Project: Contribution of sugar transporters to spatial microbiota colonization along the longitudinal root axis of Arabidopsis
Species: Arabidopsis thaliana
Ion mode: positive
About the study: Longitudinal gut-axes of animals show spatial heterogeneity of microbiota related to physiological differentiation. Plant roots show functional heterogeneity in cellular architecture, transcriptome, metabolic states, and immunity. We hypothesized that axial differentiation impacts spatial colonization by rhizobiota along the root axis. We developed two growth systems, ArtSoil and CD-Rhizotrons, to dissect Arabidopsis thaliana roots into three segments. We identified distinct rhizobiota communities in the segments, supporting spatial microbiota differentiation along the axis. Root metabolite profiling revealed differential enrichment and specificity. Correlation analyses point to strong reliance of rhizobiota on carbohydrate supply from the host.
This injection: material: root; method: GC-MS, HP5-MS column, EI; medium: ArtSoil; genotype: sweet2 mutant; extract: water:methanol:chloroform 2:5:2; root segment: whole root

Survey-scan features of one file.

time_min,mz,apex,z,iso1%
5.93,95.0,2.1e3,-,-
5.93,140.0,1.8e3,-,-
5.93,139.0,1.7e3,-,-
5.93,180.0,1.7e3,-,-
5.96,191.0,7.5e3,-,-
5.96,133.1,5.6e3,-,-
5.96,279.0,4.7e3,1,31
5.96,193.0,3.1e3,1,23
5.96,189.0,2.8e3,-,-
5.96,263.0,2.0e3,1,30
5.96,192.0,1.9e3,-,-
5.96,176.9,1.6e3,-,-
5.96,265.0,1.5e3,-,-
5.96,246.9,2.6e3,-,-
5.96,154.0,5.5e3,-,-
5.98,115.0,4.2e3,-,-
5.98,113.1,5.1e3,-,-
5.98,171.1,4.0e3,1,17
6.02,133.1,4.2e3,-,-
6.03,99.0,2.7e3,-,-
6.07,174.0,8.1e3,1,18
6.07,228.0,6.0e3,-,-
6.09,128.1,5.5e3,-,-
6.10,97.1,5.3e3,-,-
6.10,95.0,1.7e3,-,-
6.12,98.1,5.9e3,-,-
6.12,166.1,2.2e3,-,-
6.12,151.0,8.0e3,1,17
6.13,99.1,6.3e3,-,-
6.13,83.0,3.3e3,-,-
6.13,113.1,1.3e4,-,-
6.13,66.9,2.8e3,-,-
6.13,170.1,1.9e3,-,-
6.13,68.0,1.7e3,-,-
6.14,174.1,8.3e3,1,17
6.15,112.1,6.1e3,-,-
6.15,189.0,3.9e3,-,-
6.16,191.0,1.2e4,-,-
6.16,279.0,7.1e3,-,-
6.16,193.0,4.7e3,1,16
6.16,246.9,3.8e3,1,21
6.16,191.9,3.0e3,-,-
6.16,140.0,2.6e3,-,-
6.16,177.0,2.5e3,1,20
6.16,280.0,2.4e3,-,-
6.16,263.0,2.4e3,-,-
6.16,265.0,2.2e3,-,-
6.16,281.0,1.9e3,1,28
6.16,145.0,2.7e3,-,-
6.16,256.0,1.8e3,1,25
6.16,187.1,4.3e3,-,-
6.19,113.1,5.3e3,-,-
6.19,84.0,5.3e3,-,-
6.19,112.1,2.5e3,-,-
6.19,99.0,3.1e3,-,-
6.20,102.0,5.4e3,-,-
6.20,115.0,3.9e3,-,-
6.20,150.0,3.7e3,-,-
6.20,150.9,1.7e3,-,-
6.20,101.0,5.6e3,-,-
6.20,129.1,3.8e3,-,-
6.20,203.0,3.0e3,-,-
6.20,175.0,2.4e3,-,-
6.24,146.1,5.1e3,-,-
6.26,174.0,8.2e3,-,-
6.26,285.0,2.0e3,-,-
6.27,221.0,3.9e3,1,26
6.28,197.0,2.5e3,-,-
6.28,251.0,2.2e3,1,20
6.29,83.0,1.8e3,-,-
6.30,145.0,2.5e3,-,-
6.30,116.0,1.9e3,-,-
6.30,129.1,4.7e3,-,-
6.33,105.0,6.1e3,-,-
6.33,120.0,2.4e3,-,-
6.35,177.0,9.3e3,1,19
6.35,205.0,7.6e3,1,20
6.35,161.1,3.8e3,-,-
6.37,237.0,1.8e3,-,-
6.37,207.0,5.8e3,1,25
6.38,146.1,4.5e3,-,-
6.38,281.1,2.5e3,1,23
6.38,192.9,1.6e3,1,24
6.43,173.1,3.6e3,1,21
6.44,146.1,5.2e3,-,-
6.44,129.1,4.0e3,-,-
6.45,201.1,1.2e4,1,23
6.45,117.0,7.3e3,-,-
6.45,160.1,6.5e3,1,16
6.45,145.0,6.1e3,-,-
6.45,98.1,4.3e3,-,-
6.45,144.0,3.7e3,-,-
6.45,83.1,3.6e3,-,-
6.49,154.0,6.0e3,1,15
6.49,146.1,5.8e3,-,-
6.50,120.0,3.8e3,-,-
6.51,170.0,9.3e3,1,13
6.51,288.0,1.6e3,-,-
6.51,217.0,6.6e3,1,23
6.51,102.0,2.5e3,-,-
6.55,155.0,2.0e3,-,-
6.56,154.0,9.4e3,-,-
6.61,159.0,1.1e4,-,-
6.61,145.0,1.1e4,-,-
6.61,129.0,7.6e3,-,-
6.61,146.1,5.5e3,-,-
6.61,160.0,4.5e3,-,-
6.61,67.0,3.3e3,-,-
6.61,144.0,2.2e3,-,-
6.61,95.0,1.7e3,-,-
6.61,117.0,1.1e4,-,-
6.61,115.1,7.0e3,-,-
6.61,109.1,5.0e3,-,-
6.61,111.0,4.5e3,-,-
6.61,173.0,3.5e3,1,19
6.61,187.1,5.9e3,-,-
6.62,113.1,8.7e3,-,-
6.62,112.1,3.0e3,-,-
6.62,98.0,2.6e3,-,-
6.62,70.1,1.2e4,-,-
6.62,84.1,9.4e3,-,-
6.62,99.0,3.1e3,-,-
6.64,92.0,2.5e3,-,-
6.66,274.0,1.7e3,-,-
6.66,244.0,9.6e3,1,18
6.66,151.0,4.9e3,-,-
6.66,151.9,2.1e3,-,-
6.67,89.0,4.0e3,-,-
6.67,111.0,2.5e3,-,-
6.67,83.1,2.1e3,-,-
6.67,112.1,3.2e3,-,-
6.67,129.0,2.0e3,-,-
6.68,128.0,2.9e3,-,-
6.68,114.0,1.8e3,-,-
6.68,190.1,9.5e3,-,-
6.68,100.0,6.6e3,-,-
6.68,218.0,4.8e3,1,25
6.68,191.0,3.8e3,-,-
6.68,94.1,3.1e3,-,-
6.68,101.8,2.2e3,-,-
6.68,114.1,1.8e3,-,-
6.69,71.1,1.3e4,-,-
6.69,85.1,8.3e3,-,-
6.69,84.1,4.1e3,-,-
6.69,113.0,3.1e3,-,-
6.69,204.0,2.8e3,1,24
6.77,85.1,3.6e3,-,-
6.78,155.0,1.6e3,-,-
6.82,142.0,3.5e3,-,-
6.82,146.1,4.1e3,-,-
6.84,214.0,1.7e3,1,22
6.85,225.0,6.5e3,1,24
6.85,332.1,3.7e3,1,30
6.85,151.0,1.7e3,-,-
6.85,155.0,7.9e3,1,18
6.85,240.0,5.6e3,1,20
6.85,221.0,3.5e3,1,27
6.85,205.0,3.5e3,-,-
6.85,278.1,3.4e3,1,29
6.86,103.0,8.1e3,-,-
6.86,204.1,4.9e3,-,-
6.86,176.1,3.2e3,-,-
6.86,101.0,3.8e3,-,-
6.86,140.1,3.6e3,-,-
6.86,114.0,3.0e3,-,-
6.87,96.1,1.3e4,-,-
6.87,124.1,9.9e3,1,17
6.87,138.1,9.4e3,-,-
6.87,122.1,9.4e3,-,-
6.87,67.0,9.4e3,-,-
6.87,81.0,9.0e3,-,-
6.87,95.1,8.9e3,-,-
6.87,80.0,8.3e3,-,-
6.87,141.1,7.6e3,-,-
6.87,123.1,7.5e3,-,-
6.87,94.1,5.8e3,-,-
6.87,93.0,5.1e3,-,-
6.87,105.0,4.9e3,-,-
6.87,111.0,4.8e3,-,-
6.87,112.1,4.7e3,-,-
6.87,68.1,4.7e3,-,-
6.87,121.0,3.0e3,-,-
6.87,113.0,2.8e3,-,-
6.87,65.0,2.7e3,-,-
6.91,325.1,1.0e4,1,25
6.91,207.0,5.0e3,1,21
6.91,265.0,3.5e3,1,29
6.91,192.9,1.9e3,-,-
6.91,248.9,2.6e3,-,-
6.92,129.1,2.5e3,-,-
6.92,228.0,3.5e3,-,-
6.93,140.1,3.1e3,-,-
6.93,168.1,1.5e3,-,-
6.93,82.1,1.3e4,-,-
6.93,96.1,1.3e4,-,-
6.93,124.1,1.0e4,1,18
6.93,81.1,9.6e3,-,-
6.93,122.1,8.0e3,-,-
6.93,138.1,7.7e3,-,-
6.93,123.1,7.4e3,-,-
